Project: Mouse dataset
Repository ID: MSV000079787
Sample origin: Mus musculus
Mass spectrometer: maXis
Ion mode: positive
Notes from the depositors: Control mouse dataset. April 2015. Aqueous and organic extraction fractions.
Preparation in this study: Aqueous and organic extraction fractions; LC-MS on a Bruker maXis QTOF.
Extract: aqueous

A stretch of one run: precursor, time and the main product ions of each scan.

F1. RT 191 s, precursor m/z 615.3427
615.3383	43
613.3112	56
597.3315	47
368.1566	93
338.1445	74
297.1176	100
257.1235	46
240.0986	50
147.1140	42
110.0716	80

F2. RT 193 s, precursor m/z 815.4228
815.4246	100
726.3703	51
470.2604	75
442.2444	50
371.1927	91
357.1767	96
300.1554	48
286.1364	81
258.1082	62
186.0854	55

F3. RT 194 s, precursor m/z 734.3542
734.3541	51
617.2772	53
504.1921	100
487.1855	44
486.1826	83
468.1711	62
441.1597	43
415.1445	69
397.1335	70
379.1244	51

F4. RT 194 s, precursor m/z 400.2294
260.1950	77
227.1016	96
201.1228	100
199.1075	71
183.1118	70
173.1267	36
157.1335	47
147.1125	60
130.0879	85
129.1017	73

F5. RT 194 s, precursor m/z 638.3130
636.2615	48
473.2319	51
356.1570	49
244.1652	61
226.1173	47
215.1403	84
202.0824	100
173.0910	62
171.1138	46
169.0940	53

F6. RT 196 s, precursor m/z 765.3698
765.3704	100
745.3838	14
708.8256	13
651.8098	15
365.1920	23
337.1950	31
252.1084	11
224.1139	12
175.1188	18
110.0714	33

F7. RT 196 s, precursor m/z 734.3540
734.3536	44
617.2819	71
504.1932	98
486.1816	98
468.1699	100
415.1438	91
397.1352	81
379.1236	81
245.0766	74
242.1101	45

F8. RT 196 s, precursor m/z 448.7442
227.1081	48
226.1144	55
216.1391	70
215.1391	100
197.1277	72
187.1051	59
175.1201	84
136.0759	68
129.1030	68
120.0812	89

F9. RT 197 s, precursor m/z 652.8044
652.8056	59
544.2052	30
415.1616	17
276.1557	24
258.1432	22
244.1282	26
226.1186	44
213.0856	23
147.1115	29
129.1021	100

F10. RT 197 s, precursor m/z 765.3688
765.3714	100
756.8515	15
756.3699	14
745.3693	15
708.8253	14
365.1934	17
337.1976	26
175.1182	17
167.0921	16
110.0715	37

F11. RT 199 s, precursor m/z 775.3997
640.3533	22
472.2725	26
414.1689	18
413.1651	45
360.1390	19
342.1286	100
276.1545	25
241.0823	23
240.1351	45
203.1033	15

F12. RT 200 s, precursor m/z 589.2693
272.1705	13
215.1393	16
201.1221	8
185.1637	10
185.1281	67
175.1171	9
158.1355	10
157.1331	100
147.1131	15
129.1021	12

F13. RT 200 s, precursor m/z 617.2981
545.3009	87
424.1487	62
423.1593	100
288.2015	95
229.1180	70
201.1209	66
175.1178	81
141.0656	75
136.0762	54
102.0543	70

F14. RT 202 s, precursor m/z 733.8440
388.1514	20
387.1513	63
349.2062	23
316.1841	21
316.1125	100
288.1185	37
286.1008	18
245.0761	37
227.0657	39
187.1079	22

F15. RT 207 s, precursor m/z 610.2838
607.2886	11
476.2482	13
432.2108	12
431.7078	30
361.2181	17
256.1275	14
229.1164	33
201.1228	100
175.1190	13
136.0753	12

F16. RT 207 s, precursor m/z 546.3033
258.1420	43
227.1768	52
226.1168	42
201.1245	57
199.1802	80
187.1065	56
155.0818	100
147.1112	50
136.0748	82
129.1013	43

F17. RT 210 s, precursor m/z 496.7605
213.1600	62
187.1070	100
185.1647	79
175.1173	41
173.1277	35
159.0931	38
136.0737	54
129.1025	37
120.0796	60
110.0706	46

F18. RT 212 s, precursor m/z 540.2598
244.1639	26
229.1167	30
204.1349	22
201.1237	56
185.0910	42
173.1287	100
158.0924	30
136.0757	64
129.1021	71
120.0819	97

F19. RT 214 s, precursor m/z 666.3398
243.1309	44
235.1062	57
215.1399	100
203.0981	48
175.1180	55
159.0751	47
136.0757	46
130.0858	44
129.1013	48
110.0703	76

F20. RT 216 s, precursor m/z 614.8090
342.1237	64
288.2001	51
228.1330	50
226.1155	61
215.1385	83
197.1271	64
183.1093	67
175.1178	52
136.0734	73
129.1022	100

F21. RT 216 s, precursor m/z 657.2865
657.2870	94
389.1831	74
361.1876	74
269.1134	46
242.1133	100
185.0918	43
177.0998	53
157.0983	71
155.0811	56
120.0797	50

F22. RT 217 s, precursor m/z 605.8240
342.1779	33
331.2090	30
274.1031	44
256.0918	36
201.1226	100
186.0882	39
185.0903	31
169.1325	44
158.0922	32
136.0734	32

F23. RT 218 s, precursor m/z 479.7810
333.2114	36
300.1549	64
229.1168	49
202.0811	31
201.1221	29
185.1638	100
159.1139	30
147.1133	52
130.0862	32
120.0810	37

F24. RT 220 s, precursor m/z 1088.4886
1088.4885	100
999.4441	7
886.3557	9
734.3163	7
733.3203	7
732.3245	12
530.1912	11
344.1316	5
244.1271	9
129.1010	12

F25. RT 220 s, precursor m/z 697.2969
697.2949	100
409.2164	27
289.0870	14
235.1066	14
223.1067	20
175.1185	15
174.0577	12
136.0770	15
129.1016	15
120.0806	22

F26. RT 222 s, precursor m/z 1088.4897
1088.4863	100
1085.4834	8
700.3032	8
603.2483	9
570.2467	9
569.2618	12
530.1987	12
226.1154	9
186.0736	9
129.1022	12

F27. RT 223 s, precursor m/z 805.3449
805.3489	43
504.1924	50
486.1788	67
468.1715	63
415.1445	66
397.1375	99
379.1251	48
314.0970	49
245.0771	100
227.0647	50

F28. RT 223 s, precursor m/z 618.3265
558.0129	33
540.0042	76
346.1246	31
328.1143	29
244.1647	100
185.1286	54
173.1274	72
157.1332	80
147.1118	32
136.0751	34

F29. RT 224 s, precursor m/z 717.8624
569.2775	53
568.7820	50
401.2083	37
335.1910	36
313.1459	38
226.1193	42
186.0873	100
175.1191	45
136.0750	36
129.1023	42

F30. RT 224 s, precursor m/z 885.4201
819.8780	16
500.2348	22
497.2740	13
402.1686	13
401.1662	55
373.1732	10
303.1006	16
302.0974	100
274.1017	10
173.0559	15

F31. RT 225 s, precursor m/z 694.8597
370.2082	14
351.1967	13
299.1682	42
212.1112	13
201.1063	19
200.1026	100
183.0749	27
136.0749	22
129.1012	16
110.0685	12

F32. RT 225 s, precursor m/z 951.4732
951.4722	100
949.4838	23
569.2532	16
452.2507	13
402.1738	19
401.1658	48
365.2133	16
330.1292	21
201.1235	15
187.1095	13

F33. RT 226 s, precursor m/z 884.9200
884.9255	9
500.2323	16
497.2717	12
472.2382	9
402.1696	8
401.1660	44
303.1002	16
302.0975	100
274.1031	7
173.0560	16

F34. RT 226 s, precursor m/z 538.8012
525.2641	28
376.1864	22
362.2025	31
230.1449	18
227.1018	37
213.1591	61
199.1071	38
185.1650	100
136.0747	25
129.1017	24

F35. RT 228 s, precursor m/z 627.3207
624.0320	34
284.1225	42
244.1649	100
227.1017	35
201.1238	41
199.1066	35
187.0708	33
159.0750	45
155.0820	45
136.0740	37

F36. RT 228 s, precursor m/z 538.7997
235.1058	100
215.1366	22
213.1596	21
201.1210	29
185.1643	32
175.0869	20
136.0756	42
129.1015	30
120.0800	47
110.0714	36

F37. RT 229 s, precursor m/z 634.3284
329.1443	32
284.1242	39
244.1644	100
227.1021	38
201.0854	44
199.1058	37
173.1256	28
173.0916	53
155.0804	65
127.0863	28

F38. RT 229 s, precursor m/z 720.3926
720.3906	71
396.2238	53
325.1883	56
297.1566	93
226.1168	100
201.0873	59
187.1073	46
181.0960	48
136.0747	47
101.0715	77

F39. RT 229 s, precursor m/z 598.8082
474.2668	25
379.2185	38
345.2237	26
244.1637	24
228.1344	22
201.1231	34
200.1390	33
173.1284	27
136.0752	100
120.0799	24

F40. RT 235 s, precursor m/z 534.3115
251.1534	75
215.1383	48
201.1220	76
175.1207	59
173.1271	71
171.0752	49
136.0750	90
129.1014	70
120.0816	100
110.0714	97

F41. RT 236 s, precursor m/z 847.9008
847.8970	100
537.2996	16
409.2095	18
373.1732	13
362.1359	14
355.1564	13
262.1412	16
244.1285	20
226.1181	45
129.1013	72

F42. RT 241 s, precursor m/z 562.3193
226.1174	30
215.1381	100
213.0874	25
201.1211	27
185.0898	29
157.0976	29
147.1104	26
136.0766	34
129.1020	48
120.0791	49

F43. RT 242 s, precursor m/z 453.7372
401.2829	43
288.2018	65
245.0799	34
234.1213	37
217.0907	41
175.1172	83
175.0867	50
136.0737	48
120.0798	100
110.0717	41

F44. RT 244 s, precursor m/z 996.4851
996.4849	100
744.3707	29
726.3605	36
514.2894	30
496.2758	34
401.2019	37
383.1932	61
314.1691	42
253.1168	32
243.1328	33

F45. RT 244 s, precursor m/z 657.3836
541.2999	38
398.2407	39
229.1533	35
229.1168	33
228.1343	61
201.1223	35
200.1391	100
175.1171	34
147.0744	53
136.0775	35

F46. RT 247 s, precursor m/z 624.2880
622.0290	100
558.0130	5
552.2756	4
540.0063	14
477.9896	6
475.9926	4
455.9892	4
261.0883	5
136.0755	4
120.0810	8

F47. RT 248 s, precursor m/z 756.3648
756.3654	100
747.3547	22
599.7844	23
546.2797	22
391.1967	45
258.1035	19
207.1101	19
136.0753	43
120.0798	19
110.0699	34

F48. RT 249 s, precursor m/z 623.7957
622.0285	100
558.0153	6
540.0056	12
477.9890	5
475.9927	3
455.9849	3
415.9722	2
413.9747	2
393.9705	3
136.0742	2

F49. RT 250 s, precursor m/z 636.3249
619.2742	31
478.1974	27
452.2172	100
339.1298	26
337.1167	30
311.1386	49
233.1502	27
173.1279	20
166.0857	28
155.0807	26

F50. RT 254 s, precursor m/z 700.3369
677.3002	40
229.1527	100
219.1345	74
175.1160	41
173.1277	40
157.0988	41
136.0751	60
129.1022	85
120.0804	48
110.0729	45

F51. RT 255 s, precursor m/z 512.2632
213.0860	36
201.1231	100
187.1096	42
159.0916	28
147.1114	29
136.0746	42
130.0860	36
129.1022	40
120.0792	43
110.0711	62

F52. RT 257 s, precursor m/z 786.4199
655.3243	35
501.2632	92
429.2711	100
358.1589	36
280.1638	63
229.1180	36
201.1224	57
199.1052	33
181.0948	56
136.0754	38

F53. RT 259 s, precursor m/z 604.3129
531.3118	16
433.2079	19
334.1389	24
245.0786	31
229.1180	16
217.0809	16
187.1082	24
159.1131	100
129.1024	17
120.0807	30

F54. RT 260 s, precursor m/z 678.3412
376.1833	64
263.1026	92
235.1070	100
215.1380	45
201.1203	46
183.1481	33
183.1108	34
175.1138	37
120.0799	67
110.0716	34

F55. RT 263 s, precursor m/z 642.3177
595.2825	27
331.0781	12
243.1309	40
229.1181	18
225.1220	21
215.1387	100
201.1220	26
197.1270	25
130.0856	13
120.0801	17

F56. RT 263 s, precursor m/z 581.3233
355.1606	26
215.1372	39
213.1581	82
201.1230	33
185.1652	100
173.1258	30
159.0902	33
147.1147	29
136.0754	62
120.0802	32

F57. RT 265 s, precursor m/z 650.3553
650.3563	56
641.8515	37
641.3508	68
332.1339	29
235.1197	48
213.0882	42
201.1227	27
185.0916	27
175.1170	26
110.0718	100

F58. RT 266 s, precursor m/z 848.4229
616.2935	28
542.2812	48
443.2122	100
430.2132	27
429.1962	44
344.1453	30
328.1852	35
229.1173	29
215.1014	48
187.1082	27

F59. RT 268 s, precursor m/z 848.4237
542.2847	48
514.2875	28
487.2487	38
443.2119	100
429.1916	32
344.1470	46
229.1178	43
227.1006	31
215.1020	70
155.0805	31

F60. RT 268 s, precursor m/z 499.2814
380.1448	16
279.0967	15
278.1502	18
251.1008	16
217.0811	19
202.1235	14
201.1227	100
183.1117	13
156.1012	16
136.0758	43

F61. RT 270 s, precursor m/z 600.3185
300.1535	80
229.1184	76
201.1231	100
199.1823	62
187.1059	84
173.1283	87
147.1124	60
129.0997	56
120.0810	80
110.0704	62

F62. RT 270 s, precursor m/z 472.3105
228.1313	36
215.1391	54
201.1229	100
189.1215	43
171.1109	56
143.1173	76
136.0750	36
131.0815	58
120.0799	57
110.0720	46

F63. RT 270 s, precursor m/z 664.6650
427.1721	44
286.1483	38
244.1677	51
215.1356	42
215.1031	53
213.0853	93
201.1223	96
136.0726	62
120.0808	100
110.0704	57

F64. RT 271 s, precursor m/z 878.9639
878.9637	100
359.1138	44
213.1567	51
202.0855	43
201.1232	54
201.0857	53
185.1633	96
147.1096	58
129.1061	46
120.0839	60

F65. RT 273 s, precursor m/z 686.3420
427.1770	64
344.1459	41
312.1551	42
229.1185	60
215.1012	100
213.0870	55
201.1227	66
187.1078	65
169.0982	46
110.0714	50

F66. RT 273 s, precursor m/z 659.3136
313.1098	26
295.0952	100
229.1180	36
215.1402	44
201.1225	37
159.0903	44
136.0752	85
129.1007	51
120.0821	31
110.0706	29

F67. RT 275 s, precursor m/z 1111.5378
1111.5374	100
1094.5273	10
980.4374	23
892.3807	10
795.3596	20
639.3047	10
614.2960	12
445.2374	16
427.2274	13
382.2030	11

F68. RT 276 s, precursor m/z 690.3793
690.3799	57
561.3019	29
463.2216	30
462.2397	29
277.1183	49
244.1650	94
215.1387	32
147.1156	30
129.1008	44
120.0801	100

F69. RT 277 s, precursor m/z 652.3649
495.7636	44
488.2832	32
314.2051	40
288.2020	41
227.1013	53
215.1371	32
213.1587	100
199.1077	36
185.1645	99
175.1176	47

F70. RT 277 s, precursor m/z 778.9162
498.2522	34
478.2744	31
403.1790	37
385.1711	100
316.1501	29
298.1382	69
203.0653	32
201.1246	65
175.1194	29
175.0727	30

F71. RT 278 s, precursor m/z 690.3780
690.3801	68
364.1505	50
244.1638	100
244.1281	75
243.1366	52
215.1384	54
207.1112	60
187.1090	83
136.0741	77
120.0805	100

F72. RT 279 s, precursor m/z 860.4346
843.4153	28
663.3293	34
616.2995	22
578.2869	45
577.7893	100
487.2518	42
430.2285	29
312.1535	23
229.1173	35
213.0880	37

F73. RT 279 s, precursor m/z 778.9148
385.1717	100
298.1434	82
288.1550	75
242.1503	59
203.0660	84
187.1075	61
173.1260	56
147.1105	69
129.1015	55
120.0815	66

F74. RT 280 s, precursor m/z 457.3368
245.1855	35
227.1743	62
215.1345	31
213.1597	32
207.1117	54
199.1788	100
187.1419	43
185.1647	47
129.1015	26
120.0816	47

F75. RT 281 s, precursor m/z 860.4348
843.4321	47
663.3284	44
578.2879	62
577.7861	100
487.2552	57
218.1559	41
213.0865	56
187.1067	48
136.0759	45
129.1015	54

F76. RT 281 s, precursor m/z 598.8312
493.2505	55
492.7557	78
331.6733	55
226.1165	60
201.1223	60
185.1637	66
155.0807	90
129.1031	73
120.0801	100
110.0703	73

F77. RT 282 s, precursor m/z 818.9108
818.9141	100
499.2389	27
488.2012	40
470.2629	78
470.1895	39
386.1476	34
375.1521	36
304.1151	30
244.1650	81
185.0934	40

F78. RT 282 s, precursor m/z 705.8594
401.1779	62
384.1561	51
312.1571	67
227.1012	68
201.1228	67
199.1069	61
155.0802	100
136.0748	70
129.1031	61
120.0806	84

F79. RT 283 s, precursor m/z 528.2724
246.1256	45
215.1396	49
207.1118	86
201.1212	69
187.1024	44
162.1015	45
136.0736	61
129.1046	47
120.0799	100
110.0724	61

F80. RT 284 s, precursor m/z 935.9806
935.9819	100
926.9752	14
921.4830	13
879.4393	14
871.9317	14
815.3915	19
202.0852	16
200.1400	16
147.1113	14
129.1018	37

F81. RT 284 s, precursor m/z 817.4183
489.2452	21
471.2575	28
470.2576	100
404.1588	24
336.1173	33
304.1132	18
244.1653	70
216.0994	25
215.1378	25
161.0733	18

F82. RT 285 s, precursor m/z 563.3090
509.2479	49
285.1315	45
245.0767	55
237.1215	54
217.0827	85
201.1253	69
197.1321	42
173.1286	51
120.0804	76
110.0705	100

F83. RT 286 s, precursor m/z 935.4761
935.4853	100
933.4837	24
528.2729	22
341.1414	22
315.1650	22
244.1628	29
200.1373	33
147.1135	27
129.1017	22
120.0765	42

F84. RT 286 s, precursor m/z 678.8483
229.1559	43
215.1418	65
211.1454	52
201.1207	52
188.0712	48
187.1092	42
175.1167	42
159.0911	100
136.0748	83
120.0805	85

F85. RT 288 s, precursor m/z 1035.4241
1035.4244	32
757.3458	26
756.3336	32
643.2524	57
573.2220	39
572.2180	100
502.1821	25
501.1857	45
473.1899	41
388.0988	32

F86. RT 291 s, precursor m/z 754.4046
754.4102	100
713.3683	11
475.2137	11
376.1513	8
215.1344	10
204.1412	9
201.1222	12
136.0763	7
129.1044	11
120.0786	10

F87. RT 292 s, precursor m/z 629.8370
464.2590	46
441.1931	56
326.1708	36
314.1515	37
213.0872	85
201.1222	100
185.0899	35
183.1113	39
173.1273	79
104.0521	45

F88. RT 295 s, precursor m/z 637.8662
326.2433	27
284.1394	11
256.1437	10
228.1773	14
227.1752	100
199.1801	66
199.1441	11
175.1192	12
171.1482	13
136.0755	16

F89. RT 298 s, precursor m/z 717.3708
614.3203	74
444.2184	74
300.1571	74
215.1325	59
175.1172	61
171.1131	93
136.0773	61
129.1012	72
120.0796	100
110.0707	78

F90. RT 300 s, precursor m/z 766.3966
428.2514	26
357.1752	100
314.1357	27
298.1362	26
286.1416	26
255.1361	24
201.0854	93
173.0908	38
157.0949	27
120.0805	25

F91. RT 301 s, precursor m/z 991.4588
991.4564	90
791.4158	38
633.3430	30
520.2544	68
426.1669	48
389.2141	72
311.1385	43
283.1429	91
136.0749	100
120.0799	35

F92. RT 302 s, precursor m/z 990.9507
990.9560	83
704.3741	51
520.2534	57
513.2014	51
426.1640	53
320.1187	40
311.1397	64
283.1405	100
136.0757	96
120.0802	56

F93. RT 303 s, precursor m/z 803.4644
803.4641	36
714.4160	32
615.3506	34
597.3375	34
486.2920	100
397.2445	60
298.1759	92
280.1653	58
185.0915	46
120.0817	40

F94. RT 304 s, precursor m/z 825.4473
825.4470	100
752.3237	2
605.2603	3
492.1680	3
377.1451	4
262.1164	4
223.1075	3
201.1230	4
155.0806	3
120.0795	4

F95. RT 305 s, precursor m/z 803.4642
714.4136	30
615.3490	44
597.3376	33
487.2946	30
486.2927	100
397.2422	60
298.1747	85
280.1657	84
185.0914	37
120.0813	37

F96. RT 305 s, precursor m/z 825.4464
825.4464	100
752.3267	6
492.1705	9
480.2639	6
395.2070	6
211.1450	6
173.1273	8
171.1114	6
129.1027	6
120.0807	15

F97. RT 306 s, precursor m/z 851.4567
626.3395	82
541.7828	50
541.2897	100
532.7748	71
532.2834	84
531.3110	53
527.2868	52
328.1491	51
258.1115	57
215.1373	63

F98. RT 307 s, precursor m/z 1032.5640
1032.5568	7
498.2868	14
482.2788	9
481.2797	36
480.2773	100
463.2662	16
462.2659	28
429.2680	14
337.2524	10
126.0219	14

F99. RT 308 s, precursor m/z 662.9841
388.1574	47
294.1817	52
233.1646	71
230.1121	100
195.0748	67
171.1141	55
147.1135	48
120.0794	96
119.0812	70
110.0707	69

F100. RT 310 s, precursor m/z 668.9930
244.0864	33
227.1700	36
215.1382	52
201.1216	40
199.1852	34
195.0769	34
169.0993	36
129.1025	43
120.0808	100
110.0713	37

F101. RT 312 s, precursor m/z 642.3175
554.2466	35
542.2453	27
364.1535	40
346.1505	29
345.1422	30
235.1097	34
215.1354	29
207.1132	33
187.1431	100
120.0807	33

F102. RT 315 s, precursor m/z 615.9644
613.2949	83
502.2567	64
366.1497	65
365.1469	57
215.1373	53
175.1170	92
173.0924	60
133.0589	53
129.1022	73
120.0788	100

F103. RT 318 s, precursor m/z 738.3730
462.2369	41
258.1071	41
243.1342	41
215.1366	41
201.1243	41
187.1042	50
175.1206	42
136.0765	47
129.1009	100
120.0783	67

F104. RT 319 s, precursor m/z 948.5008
948.5008	26
468.2398	16
464.2582	43
463.2562	100
458.2603	24
445.2468	22
245.1253	33
219.1352	15
217.1322	16
136.0754	29

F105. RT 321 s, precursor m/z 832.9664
707.4257	27
651.3777	38
650.8761	55
364.1840	37
310.2128	51
251.1021	89
223.1068	100
197.1274	90
173.1282	25
169.1330	47

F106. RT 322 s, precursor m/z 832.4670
650.8775	41
364.1855	31
310.2108	49
251.1023	82
223.1071	59
197.1280	100
173.1269	25
169.1332	60
136.0745	22
129.1015	19

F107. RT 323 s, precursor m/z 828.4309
364.1867	57
243.1340	53
223.1069	100
201.1245	68
197.1301	65
173.1271	71
169.1332	55
143.1158	85
136.0767	60
129.1019	96

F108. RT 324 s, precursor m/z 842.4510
750.9001	36
750.3934	55
485.3073	100
431.2042	26
226.1178	42
215.1363	29
201.1203	27
159.0889	26
129.1016	27
120.0815	30

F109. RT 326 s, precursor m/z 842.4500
751.3973	52
750.3945	52
485.3018	77
373.1887	61
260.1054	70
215.1360	100
187.1432	53
173.1293	55
129.1017	52
120.0808	56

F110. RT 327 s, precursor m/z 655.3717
550.2913	51
549.7974	67
549.2957	100
323.1701	61
215.1391	58
185.1634	57
173.1286	54
157.1334	54
129.1011	58
120.0791	95

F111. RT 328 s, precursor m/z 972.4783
643.2537	97
572.2191	100
388.0991	41
344.1743	39
212.0975	45
201.1221	52
187.1403	55
173.1269	64
136.0732	56
129.1034	61

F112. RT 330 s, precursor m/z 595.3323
593.3271	41
462.2651	100
345.1715	34
344.1706	81
343.1629	62
337.2480	43
286.1051	54
215.1410	34
187.1460	34
120.0787	38

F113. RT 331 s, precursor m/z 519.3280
219.1395	67
201.1258	69
185.1306	89
175.1462	74
173.1309	100
161.1320	67
161.0959	65
157.1003	66
133.1007	75
126.0221	68

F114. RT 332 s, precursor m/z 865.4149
865.4040	69
398.7264	71
233.1291	41
215.1370	44
187.1447	53
159.0907	65
149.0723	40
136.0769	100
129.1027	50
110.0703	54

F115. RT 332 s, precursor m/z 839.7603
837.3776	37
642.3221	100
430.2411	41
398.2091	39
246.1218	56
215.1388	41
213.0861	45
187.1448	46
175.1153	48
136.0743	43

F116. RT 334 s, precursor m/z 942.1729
577.2833	27
405.2233	26
306.1586	22
227.1741	81
200.1832	24
199.1804	100
175.1171	36
136.0746	58
129.1025	22
120.0787	34

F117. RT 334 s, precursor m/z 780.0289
550.2968	12
346.1288	14
263.1033	25
244.0914	12
235.1062	100
213.0877	12
203.1015	12
175.1183	14
129.1014	26
120.0806	32

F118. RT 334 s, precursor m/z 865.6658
865.6590	49
243.1325	41
201.1255	41
187.1063	61
175.1160	69
159.0910	71
136.0745	100
129.1027	72
110.0706	43
102.0546	42
